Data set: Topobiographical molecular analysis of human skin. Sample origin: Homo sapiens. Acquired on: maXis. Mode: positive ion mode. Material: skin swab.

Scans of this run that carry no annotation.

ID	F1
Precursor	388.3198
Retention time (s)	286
| m/z | intensidade |
| ----- | ----- |
| 144.0995 | 42 |
| 145.0514 | 44 |
| 197.0186 | 50 |
| 242.0965 | 44 |
| 297.2531 | 62 |
| 311.2184 | 100 |
| 312.2245 | 42 |
| 330.2318 | 46 |
| 371.2271 | 48 |
| 386.2961 | 67 |

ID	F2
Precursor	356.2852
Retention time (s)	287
| m/z | intensidade |
| ----- | ----- |
| 195.1741 | 4 |
| 213.1850 | 3 |
| 297.2066 | 30 |
| 298.2087 | 6 |
| 356.2801 | 100 |

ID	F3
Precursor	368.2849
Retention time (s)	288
| m/z | intensidade |
| ----- | ----- |
| 119.0859 | 6 |
| 144.0995 | 5 |
| 187.1466 | 4 |
| 189.1700 | 4 |
| 190.1750 | 4 |
| 213.1098 | 5 |
| 309.2084 | 9 |
| 366.1370 | 15 |
| 366.2628 | 10 |
| 368.2795 | 100 |

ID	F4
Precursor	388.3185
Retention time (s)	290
| m/z | intensidade |
| ----- | ----- |
| 105.0686 | 27 |
| 113.0780 | 32 |
| 141.0018 | 28 |
| 144.1019 | 28 |
| 145.0498 | 27 |
| 165.1583 | 27 |
| 203.9433 | 30 |
| 311.2187 | 72 |
| 329.2284 | 85 |
| 386.2830 | 100 |

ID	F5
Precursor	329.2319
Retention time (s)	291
| m/z | intensidade |
| ----- | ----- |
| 105.0323 | 21 |
| 149.0588 | 34 |
| 180.8978 | 9 |
| 220.0262 | 8 |
| 232.0443 | 9 |
| 270.2847 | 10 |
| 286.1198 | 9 |
| 287.2845 | 8 |
| 311.2802 | 8 |
| 329.2280 | 100 |

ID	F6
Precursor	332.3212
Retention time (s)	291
| m/z | intensidade |
| ----- | ----- |
| 105.0344 | 3 |
| 149.0589 | 14 |
| 150.0634 | 3 |
| 174.9892 | 2 |
| 270.2785 | 5 |
| 298.2756 | 5 |
| 316.2799 | 15 |
| 317.2968 | 2 |
| 330.2311 | 10 |
| 332.3166 | 100 |

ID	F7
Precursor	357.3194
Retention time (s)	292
| m/z | intensidade |
| ----- | ----- |
| 105.0340 | 24 |
| 126.9955 | 16 |
| 163.0787 | 29 |
| 212.1735 | 16 |
| 254.2485 | 100 |
| 297.1230 | 17 |
| 297.2079 | 92 |
| 298.2083 | 28 |
| 355.2764 | 34 |
| 355.3139 | 15 |

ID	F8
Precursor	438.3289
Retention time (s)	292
| m/z | intensidade |
| ----- | ----- |
| 99.0755 | 62 |
| 109.1051 | 47 |
| 144.1019 | 74 |
| 151.1208 | 53 |
| 161.1306 | 45 |
| 235.1681 | 53 |
| 277.2228 | 70 |
| 310.1623 | 57 |
| 370.9974 | 47 |
| 379.2383 | 100 |

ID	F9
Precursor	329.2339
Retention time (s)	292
| m/z | intensidade |
| ----- | ----- |
| 98.9843 | 25 |
| 149.0580 | 14 |
| 174.9883 | 9 |
| 176.9874 | 9 |
| 264.2683 | 13 |
| 270.2750 | 7 |
| 286.2865 | 11 |
| 294.2794 | 34 |
| 295.2821 | 7 |
| 329.2299 | 100 |

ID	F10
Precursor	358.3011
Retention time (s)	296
| m/z | intensidade |
| ----- | ----- |
| 105.0341 | 8 |
| 144.0988 | 6 |
| 163.0764 | 25 |
| 195.1752 | 11 |
| 213.1851 | 8 |
| 297.2050 | 50 |
| 298.2076 | 14 |
| 299.2207 | 22 |
| 300.2258 | 9 |
| 356.2795 | 100 |

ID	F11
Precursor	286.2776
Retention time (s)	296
| m/z | intensidade |
| ----- | ----- |
| 106.0962 | 12 |
| 122.0681 | 12 |
| 218.0284 | 8 |
| 251.2012 | 8 |
| 266.2572 | 5 |
| 268.2621 | 100 |
| 269.2698 | 25 |
| 284.2989 | 8 |

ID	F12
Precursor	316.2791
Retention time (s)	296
| m/z | intensidade |
| ----- | ----- |
| 105.0666 | 16 |
| 135.1200 | 17 |
| 149.0587 | 21 |
| 254.2482 | 25 |
| 255.2532 | 14 |
| 262.2513 | 15 |
| 280.2635 | 83 |
| 281.2625 | 18 |
| 298.2730 | 100 |
| 299.2765 | 18 |

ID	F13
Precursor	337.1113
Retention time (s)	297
| m/z | intensidade |
| ----- | ----- |
| 130.0789 | 100 |
| 147.1151 | 91 |
| 201.1281 | 91 |
| 296.0376 | 83 |
| 309.1512 | 87 |
| 311.2522 | 87 |
| 330.9477 | 100 |
| 331.2154 | 96 |
| 335.1747 | 87 |
| 335.2151 | 87 |

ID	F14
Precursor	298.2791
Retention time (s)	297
| m/z | intensidade |
| ----- | ----- |
| 133.1012 | 5 |
| 163.0781 | 6 |
| 239.1629 | 7 |
| 239.2489 | 5 |
| 250.2543 | 11 |
| 257.2489 | 8 |
| 262.2523 | 12 |
| 275.2664 | 6 |
| 280.2628 | 100 |
| 281.2626 | 21 |

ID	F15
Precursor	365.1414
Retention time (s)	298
| m/z | intensidade |
| ----- | ----- |
| 114.9227 | 100 |
| 116.0765 | 78 |
| 218.1165 | 89 |
| 285.8340 | 96 |
| 303.7636 | 78 |
| 308.1558 | 93 |
| 322.2707 | 93 |
| 323.0849 | 78 |
| 346.2425 | 78 |
| 363.1598 | 82 |

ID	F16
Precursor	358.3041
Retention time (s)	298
| m/z | intensidade |
| ----- | ----- |
| 105.0336 | 31 |
| 163.0775 | 43 |
| 164.0794 | 19 |
| 169.0856 | 14 |
| 197.1869 | 15 |
| 215.1973 | 16 |
| 297.2070 | 19 |
| 299.2223 | 100 |
| 300.2301 | 24 |
| 356.2796 | 58 |

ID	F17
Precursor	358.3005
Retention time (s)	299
| m/z | intensidade |
| ----- | ----- |
| 105.0345 | 15 |
| 144.1007 | 11 |
| 163.0765 | 35 |
| 197.1860 | 13 |
| 215.2027 | 9 |
| 297.2066 | 24 |
| 299.2220 | 100 |
| 300.2230 | 18 |
| 301.2269 | 10 |
| 356.2798 | 20 |

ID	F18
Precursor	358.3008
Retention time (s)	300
| m/z | intensidade |
| ----- | ----- |
| 105.0324 | 1 |
| 163.0752 | 4 |
| 179.1787 | 1 |
| 197.1895 | 1 |
| 297.2065 | 2 |
| 299.2229 | 16 |
| 300.2248 | 4 |
| 301.2276 | 1 |
| 356.2728 | 3 |
| 358.2957 | 100 |

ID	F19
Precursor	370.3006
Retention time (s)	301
| m/z | intensidade |
| ----- | ----- |
| 99.0162 | 14 |
| 107.0856 | 15 |
| 189.1594 | 12 |
| 227.2031 | 21 |
| 289.9429 | 12 |
| 311.0806 | 16 |
| 311.2211 | 78 |
| 312.2276 | 27 |
| 363.2381 | 12 |
| 368.2776 | 100 |

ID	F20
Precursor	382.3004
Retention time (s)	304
| m/z | intensidade |
| ----- | ----- |
| 97.9667 | 6 |
| 175.0895 | 5 |
| 267.8805 | 5 |
| 288.0269 | 5 |
| 322.1677 | 5 |
| 323.2216 | 35 |
| 324.2166 | 8 |
| 325.1041 | 5 |
| 336.9283 | 5 |
| 382.2963 | 100 |

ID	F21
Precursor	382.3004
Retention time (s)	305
| m/z | intensidade |
| ----- | ----- |
| 109.1031 | 2 |
| 165.1629 | 2 |
| 203.1764 | 2 |
| 221.1881 | 5 |
| 222.1895 | 2 |
| 323.2216 | 43 |
| 324.2239 | 7 |
| 325.2254 | 2 |
| 382.2950 | 100 |

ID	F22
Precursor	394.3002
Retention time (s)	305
| m/z | intensidade |
| ----- | ----- |
| 149.1017 | 5 |
| 191.1786 | 8 |
| 201.0691 | 5 |
| 298.1913 | 6 |
| 298.9424 | 5 |
| 333.2038 | 28 |
| 341.1342 | 6 |
| 359.2667 | 6 |
| 391.2489 | 5 |
| 394.2957 | 100 |

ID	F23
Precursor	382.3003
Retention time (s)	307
| m/z | intensidade |
| ----- | ----- |
| 97.9960 | 7 |
| 108.0919 | 7 |
| 124.1261 | 7 |
| 135.0760 | 8 |
| 171.1366 | 8 |
| 221.1890 | 28 |
| 251.1318 | 9 |
| 320.1718 | 8 |
| 323.2212 | 100 |
| 324.2231 | 22 |

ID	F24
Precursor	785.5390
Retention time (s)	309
| m/z | intensidade |
| ----- | ----- |
| 268.2639 | 100 |
| 269.2668 | 20 |
| 370.2939 | 22 |
| 371.3265 | 54 |
| 372.3292 | 19 |

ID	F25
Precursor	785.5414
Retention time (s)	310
| m/z | intensidade |
| ----- | ----- |
| 268.2634 | 100 |
| 269.2677 | 19 |
| 370.2942 | 14 |
| 371.3259 | 90 |
| 372.3289 | 24 |
| 373.3307 | 6 |

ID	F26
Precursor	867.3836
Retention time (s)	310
| m/z | intensidade |
| ----- | ----- |
| 393.3194 | 4 |
| 453.1666 | 100 |
| 454.1697 | 28 |
| 455.1664 | 20 |
| 455.2751 | 4 |
| 456.1641 | 4 |
| 456.2661 | 5 |

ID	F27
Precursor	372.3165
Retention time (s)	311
| m/z | intensidade |
| ----- | ----- |
| 209.1906 | 14 |
| 227.2004 | 4 |
| 268.2640 | 92 |
| 269.2670 | 36 |
| 311.2218 | 36 |
| 312.2243 | 8 |
| 313.2365 | 7 |
| 370.2954 | 100 |

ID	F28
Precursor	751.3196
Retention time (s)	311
| m/z | intensidade |
| ----- | ----- |
| 145.0989 | 4 |
| 147.0789 | 5 |
| 235.0553 | 5 |
| 279.1477 | 5 |
| 323.2422 | 4 |
| 337.2318 | 8 |
| 414.3981 | 4 |
| 437.1920 | 100 |
| 438.1960 | 36 |
| 439.1975 | 13 |

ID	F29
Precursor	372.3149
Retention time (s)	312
| m/z | intensidade |
| ----- | ----- |
| 209.1900 | 6 |
| 227.2003 | 7 |
| 268.2640 | 45 |
| 269.2680 | 11 |
| 311.2213 | 20 |
| 312.2258 | 7 |
| 313.2368 | 15 |
| 314.2392 | 3 |
| 370.2941 | 71 |
| 372.3114 | 100 |

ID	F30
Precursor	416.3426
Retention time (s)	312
| m/z | intensidade |
| ----- | ----- |
| 103.0551 | 4 |
| 105.0748 | 8 |
| 119.0851 | 55 |
| 120.0887 | 7 |
| 135.0804 | 4 |
| 143.1465 | 5 |
| 211.2036 | 6 |
| 328.2515 | 4 |
| 414.3179 | 31 |
| 416.3366 | 100 |
